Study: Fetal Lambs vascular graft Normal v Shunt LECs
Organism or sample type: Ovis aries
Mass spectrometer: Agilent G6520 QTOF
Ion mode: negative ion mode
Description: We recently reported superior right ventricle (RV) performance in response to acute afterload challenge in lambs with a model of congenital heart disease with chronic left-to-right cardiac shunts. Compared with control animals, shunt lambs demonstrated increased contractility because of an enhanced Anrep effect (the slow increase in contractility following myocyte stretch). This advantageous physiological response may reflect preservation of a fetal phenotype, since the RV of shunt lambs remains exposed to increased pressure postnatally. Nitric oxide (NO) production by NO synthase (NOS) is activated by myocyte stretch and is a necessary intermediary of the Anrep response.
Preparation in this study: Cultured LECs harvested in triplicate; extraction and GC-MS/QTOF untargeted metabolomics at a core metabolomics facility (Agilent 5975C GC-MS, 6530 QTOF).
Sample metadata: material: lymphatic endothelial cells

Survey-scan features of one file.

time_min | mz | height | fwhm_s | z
13.59 | 662.100 | 8.4e3 | 13 | 1
13.62 | 540.052 | 1.5e4 | 13 | 1
13.64 | 244.965 | 2.2e3 | 63 | -
13.72 | 207.002 | 4.0e3 | 17 | -
13.77 | 221.006 | 6.2e3 | 17 | -
13.79 | 580.258 | 1.8e3 | 62 | -
13.81 | 248.972 | 7.5e3 | 32 | -
13.81 | 136.936 | 1.9e3 | 115 | -
13.86 | 178.978 | 1.9e3 | 14 | -
13.92 | 206.971 | 2.4e3 | 8 | -
13.96 | 221.008 | 6.3e3 | 20 | -
13.97 | 207.005 | 4.6e3 | 24 | -
13.97 | 263.035 | 2.5e3 | 76 | -
13.99 | 983.996 | 3.3e3 | 117 | -
13.99 | 170.833 | 1.9e3 | 75 | -
14.01 | 217.002 | 3.4e3 | 171 | -
14.02 | 252.903 | 1.6e3 | 86 | -
14.06 | 254.900 | 1.9e3 | 18 | -
14.11 | 244.966 | 2.4e3 | 23 | -
14.12 | 179.012 | 2.0e3 | 57 | -
14.12 | 292.891 | 1.8e3 | 31 | -
14.19 | 980.018 | 5.8e5 | 367 | -
14.19 | 154.947 | 7.1e3 | 91 | -
14.19 | 1040.037 | 1.8e3 | 153 | 1
14.19 | 881.024 | 1.7e3 | 110 | -
14.37 | 580.257 | 1.7e3 | 43 | 1
14.39 | 179.012 | 2.1e3 | 27 | -
14.40 | 965.999 | 7.1e4 | 214 | 1
14.40 | 996.009 | 2.4e3 | 22 | 1
14.42 | 194.907 | 1.9e3 | 9 | -
14.44 | 171.136 | 1.7e3 | 7 | -
14.49 | 248.972 | 6.8e3 | 104 | -
14.50 | 157.123 | 2.7e3 | 452 | -
14.54 | 221.011 | 6.9e3 | 12 | -
14.55 | 179.006 | 2.2e3 | 9 | -
14.59 | 292.891 | 2.0e3 | 26 | -
14.62 | 968.001 | 3.9e3 | 248 | -
14.69 | 221.015 | 6.4e3 | 33 | -
14.69 | 235.006 | 6.1e3 | 342 | -
14.69 | 192.995 | 3.8e3 | 135 | -
